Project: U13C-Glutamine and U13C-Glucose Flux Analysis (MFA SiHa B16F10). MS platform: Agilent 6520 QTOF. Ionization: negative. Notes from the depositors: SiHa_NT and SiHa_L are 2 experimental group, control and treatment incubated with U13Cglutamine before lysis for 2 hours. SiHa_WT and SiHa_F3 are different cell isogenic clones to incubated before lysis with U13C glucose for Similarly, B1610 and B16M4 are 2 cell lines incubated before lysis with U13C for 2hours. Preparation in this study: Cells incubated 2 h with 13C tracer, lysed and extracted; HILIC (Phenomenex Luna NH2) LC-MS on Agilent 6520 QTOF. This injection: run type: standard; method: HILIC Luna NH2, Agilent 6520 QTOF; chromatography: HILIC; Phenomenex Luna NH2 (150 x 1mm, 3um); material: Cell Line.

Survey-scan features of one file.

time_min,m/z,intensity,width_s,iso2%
5.30,263.103,8.4e2,12,-
5.30,388.818,7.4e2,12,-
5.30,304.057,7.3e2,11,-
5.33,465.166,1.7e3,19,-
5.33,313.036,1.0e3,8,-
5.33,199.170,9.2e2,14,-
5.35,210.932,1.7e3,10,-
5.35,209.067,1.4e3,8,-
5.36,93.034,8.9e2,38,-
5.36,248.045,8.2e2,14,-
5.38,234.922,1.1e3,21,-
5.38,256.235,9.4e2,42,-
5.38,335.902,8.8e2,30,-
5.38,409.234,8.4e2,18,-
5.40,253.016,1.2e3,18,-
5.40,174.058,1.1e3,75,-
5.41,263.006,1.4e3,32,-
5.43,235.180,1.2e3,44,-
5.43,332.269,1.1e3,69,-
5.43,318.147,7.4e2,22,-
5.45,272.102,1.1e3,57,-
5.45,1030.012,8.6e2,164,-
5.45,291.100,8.5e2,16,-
5.50,211.078,1.6e3,23,-
5.50,177.042,1.5e3,36,-
5.50,599.231,1.2e3,82,-
5.55,225.079,7.6e2,10,-
5.58,286.102,8.9e2,25,-
5.60,156.947,1.6e3,184,-
5.60,212.076,8.6e2,32,-
5.60,199.171,8.0e2,8,-
5.61,134.973,1.0e3,28,-
5.63,254.959,8.1e2,6,-
5.63,254.902,8.0e2,10,-
5.65,129.092,1.0e3,12,-
5.66,61.989,1.6e3,17,-
5.71,227.201,1.6e3,129,-
5.71,177.039,1.4e3,12,-
5.76,285.046,1.4e3,80,-
5.76,129.091,9.8e2,18,-
5.80,210.929,1.7e3,28,-
5.80,435.080,9.5e2,11,-
5.80,329.094,8.1e2,32,-
5.80,135.032,8.0e2,27,-
5.80,1000.925,7.9e2,25,-
5.80,388.814,7.3e2,36,-
5.81,958.972,1.1e3,60,-
5.81,318.145,7.8e2,9,-
5.81,352.857,7.6e2,24,-
5.83,442.139,8.9e2,9,-
5.83,253.024,8.1e2,8,-
5.85,254.905,7.3e2,24,-
5.86,291.097,9.4e2,13,-
5.86,345.096,7.5e2,46,-
5.88,253.019,9.1e2,8,-
5.90,215.035,7.7e2,24,-
5.91,388.818,7.7e2,8,-
5.91,277.120,7.3e2,13,-
5.93,134.971,9.5e2,15,-
5.95,256.234,8.4e2,14,-
5.98,442.135,1.2e3,49,-
5.98,220.063,8.1e2,8,-
6.00,211.076,1.6e3,32,-
6.00,209.068,1.2e3,40,-
6.00,233.923,9.4e2,90,-
6.01,176.929,8.4e2,41,-
6.01,391.017,7.6e2,39,-
6.01,284.267,7.4e2,24,-
6.01,310.901,7.3e2,56,-
6.03,212.075,1.0e3,108,-
6.05,286.103,8.6e2,15,-
6.05,291.095,8.1e2,9,-
6.05,409.236,7.8e2,15,-
6.06,418.076,7.5e2,14,-
6.06,241.218,7.4e2,28,-
6.10,138.019,8.7e2,88,-
6.13,177.040,1.4e3,13,-
6.16,599.231,1.1e3,29,-
6.16,256.236,7.7e2,32,-
6.21,290.062,7.4e2,43,-
6.23,194.935,1.8e3,16,-
6.23,272.103,9.6e2,29,-
6.23,388.815,9.6e2,19,-
6.23,121.030,7.4e2,44,-
6.26,332.270,1.1e3,53,-
6.28,465.163,1.8e3,20,-
6.30,155.947,1.5e3,94,-
6.30,176.979,1.1e3,7,-
6.31,274.053,1.0e3,58,-
6.31,253.017,9.4e2,13,-
6.33,334.147,8.2e2,5,-
6.35,289.062,1.6e3,15,-
6.35,327.031,8.1e2,14,-
6.36,235.180,1.7e3,118,-
6.36,120.039,1.4e3,7,-
6.36,286.100,9.7e2,24,-
6.36,409.237,7.6e2,16,-
6.38,367.243,1.2e3,113,-
6.40,253.020,1.2e3,32,-
6.45,234.922,7.6e2,25,-
6.46,318.146,7.6e2,7,-
6.51,134.972,1.0e3,29,-
6.51,466.172,7.6e2,19,-
6.53,289.058,1.8e3,14,-
6.53,263.006,1.4e3,24,-
6.53,388.813,9.2e2,10,-
6.55,325.029,1.5e3,96,-
6.58,288.909,9.8e2,13,-
6.58,248.047,8.9e2,19,-
6.60,443.131,1.5e3,40,-
6.60,356.992,8.9e2,6,-
6.61,202.055,9.8e2,10,-
6.65,176.982,1.8e3,36,-
6.65,256.237,7.7e2,57,-
6.66,194.937,1.8e3,25,-
6.66,409.240,9.6e2,63,-
6.68,352.855,1.0e3,32,-
6.75,272.104,9.9e2,24,-
6.75,199.169,8.3e2,48,-
6.78,274.050,1.2e3,7,-
6.80,156.947,1.4e3,31,-
6.81,465.160,1.7e3,31,-
6.81,261.058,1.3e3,66,-
6.81,284.268,9.1e2,11,-
6.81,290.064,7.7e2,38,-
6.86,727.988,8.6e2,13,-
6.86,466.159,7.8e2,10,-
6.88,209.069,1.2e3,10,-
6.90,119.975,7.9e2,10,-
6.91,396.864,9.4e2,28,-
6.91,435.089,8.3e2,8,-
6.95,1015.983,8.0e2,40,-
6.96,442.134,1.2e3,20,-
6.96,335.901,9.8e2,70,-
7.00,286.103,8.9e2,8,-
7.01,292.890,1.4e3,189,-
7.01,253.021,1.4e3,25,-
7.01,277.120,8.2e2,8,-
7.03,272.105,1.2e3,13,-
7.05,332.270,1.1e3,18,-
7.06,443.133,1.2e3,13,-
7.06,171.141,8.6e2,8,-
7.08,285.046,1.5e3,43,-
7.11,284.265,7.9e2,11,-
7.13,194.933,1.6e3,18,-
7.13,288.909,9.5e2,36,-
7.13,326.029,8.5e2,14,-
7.15,176.982,1.5e3,67,-
7.15,225.081,8.9e2,34,-
7.16,356.994,1.2e3,58,-
7.16,220.063,8.6e2,22,-
7.18,356.997,8.0e2,8,-
7.18,354.854,7.7e2,23,-
7.20,243.178,1.4e3,24,-
7.20,940.001,8.1e2,90,-
7.21,291.097,1.1e3,18,-
7.23,272.100,1.2e3,14,-
7.23,326.032,1.1e3,75,-
7.23,310.901,8.2e2,19,-
7.23,284.268,7.7e2,16,-
7.26,156.949,1.3e3,25,-
7.28,266.151,9.4e2,151,-
7.28,233.926,7.5e2,10,-
7.30,174.061,9.9e2,12,-
7.30,241.215,7.6e2,19,-
7.31,393.289,7.8e2,50,-
7.33,202.054,8.6e2,16,-
7.33,254.906,7.5e2,38,-
7.35,286.104,1.1e3,13,-
7.36,354.851,8.2e2,11,-
7.38,277.118,9.0e2,19,-
7.38,347.099,7.5e2,8,-
7.41,337.898,1.2e3,68,-
7.41,388.814,9.1e2,102,-
7.41,386.817,7.8e2,112,-
7.46,199.168,9.8e2,23,-
7.46,288.911,7.4e2,15,-
7.48,205.160,1.1e3,45,-
7.50,156.946,1.3e3,27,-
7.50,409.237,7.6e2,32,-
7.51,286.099,8.9e2,15,-
7.51,312.906,7.5e2,35,-
7.53,335.900,1.6e3,52,-
7.56,292.890,1.6e3,32,-
7.56,968.000,1.1e3,135,-
7.58,174.058,1.3e3,144,-
7.58,291.100,8.5e2,5,-
7.63,332.270,1.1e3,71,-
7.63,286.103,8.2e2,9,-
7.65,121.029,1.8e3,19,-
7.66,352.857,1.1e3,49,-
7.66,1015.986,8.6e2,37,-
7.68,465.160,1.7e3,7,-
7.68,335.905,1.1e3,8,-
7.68,338.896,9.1e2,74,-
7.70,325.034,1.2e3,11,-
7.71,353.139,8.5e2,24,-
7.73,93.035,8.6e2,27,-
7.75,285.046,1.7e3,24,-
7.75,325.028,1.2e3,8,-
